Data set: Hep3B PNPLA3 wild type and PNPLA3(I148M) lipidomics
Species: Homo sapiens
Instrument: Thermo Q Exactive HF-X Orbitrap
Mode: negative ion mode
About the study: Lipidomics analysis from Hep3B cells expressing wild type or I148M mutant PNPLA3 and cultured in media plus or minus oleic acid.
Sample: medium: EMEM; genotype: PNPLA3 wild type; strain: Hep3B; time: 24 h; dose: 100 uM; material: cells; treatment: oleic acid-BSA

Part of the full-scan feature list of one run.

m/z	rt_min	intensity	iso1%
274.9769	16.51	5.2e4	-
885.7061	16.51	4.8e4	-
646.6145	16.51	3.9e4	-
668.5768	16.52	1.5e5	43
910.6587	16.52	1.0e5	80
796.6679	16.52	5.5e4	-
248.9484	16.52	4.1e4	-
874.7014	16.54	1.3e5	66
632.5988	16.54	1.0e5	39
695.5957	16.54	9.2e4	44
300.9750	16.54	5.1e4	-
248.8893	16.54	4.7e4	-
835.6826	16.56	5.6e4	-
711.5598	16.56	5.5e4	-
1291.8611	16.57	5.4e4	92
779.5497	16.57	4.6e4	-
839.6194	16.58	4.2e4	81
824.6182	16.62	1.8e5	51
730.5770	16.62	1.4e5	48
781.6087	16.62	1.1e5	-
1095.8532	16.63	1.2e5	-
719.5869	16.63	9.7e4	-
786.6017	16.63	7.9e4	-
1165.7679	16.63	5.8e4	-
1191.7814	16.65	7.1e4	75
624.5936	16.66	1.8e5	-
728.6416	16.68	1.3e5	-
734.5923	16.68	9.6e4	-
796.6298	16.68	8.2e4	-
202.9391	16.68	8.2e4	-
848.6172	16.68	7.9e4	54
228.9632	16.68	4.0e4	-
778.6579	16.69	1.9e5	52
666.6032	16.69	1.5e5	-
1331.2136	16.69	1.3e5	-
736.5853	16.69	9.2e4	-
710.6505	16.69	7.0e4	-
693.2863	16.69	6.0e4	-
726.5421	16.69	5.9e4	-
718.6156	16.69	5.8e4	-
312.1720	16.69	5.7e4	-
761.0097	16.69	5.6e4	-
372.9016	16.69	5.0e4	-
658.4767	16.69	4.8e4	-
228.9937	16.69	3.8e4	-
1340.2406	16.71	2.1e5	77
214.4377	16.71	1.2e5	-
1086.7290	16.71	8.9e4	65
654.6057	16.71	7.1e4	-
498.1530	16.71	6.6e4	-
861.5945	16.71	6.6e4	-
754.5320	16.71	6.5e4	-
843.6611	16.71	6.4e4	-
797.6457	16.71	4.7e4	-
314.1122	16.72	6.8e4	-
972.7375	16.72	6.8e4	-
722.5908	16.72	6.3e4	-
302.8315	16.72	5.3e4	-
732.6272	16.72	5.2e4	-
747.6159	16.74	1.7e5	-
484.9998	16.74	1.4e5	-
831.5995	16.74	8.6e4	-
650.5162	16.74	4.4e4	-
204.9701	16.74	4.2e4	-
803.5638	16.74	3.8e4	-
836.6170	16.75	2.8e5	48
981.6506	16.75	1.1e5	-
242.9945	16.75	5.2e4	-
1117.6255	16.75	4.5e4	-
872.6866	16.77	2.9e5	61
1059.8901	16.77	1.3e5	50
991.9024	16.77	1.3e5	53
1001.8429	16.77	6.5e4	-
1125.8475	16.77	5.9e4	85
720.5903	16.77	4.3e4	-
387.1029	16.77	4.3e4	-
913.6634	16.78	3.1e5	55
785.6534	16.78	1.2e5	50
826.6775	16.78	6.4e4	58
940.6726	16.78	5.2e4	-
758.6078	16.80	1.1e5	-
732.5919	16.80	5.1e4	49
1182.8099	16.81	8.4e4	91
723.5933	16.81	4.9e4	-
900.6510	16.81	4.1e4	-
249.0335	16.83	3.9e4	-
882.7044	16.84	2.8e5	61
705.5762	16.84	6.2e4	-
759.6112	16.84	5.4e4	-
950.6913	16.84	5.0e4	-
300.0965	16.86	1.3e5	-
640.5812	16.86	8.2e4	46
214.4331	16.86	7.4e4	-
1049.6378	16.86	5.8e4	-
982.6545	16.86	5.4e4	-
752.6416	16.86	4.3e4	-
780.5821	16.87	3.5e5	50
708.6082	16.89	6.6e4	-
1017.8374	16.89	4.2e4	-
229.9055	16.89	3.8e4	-
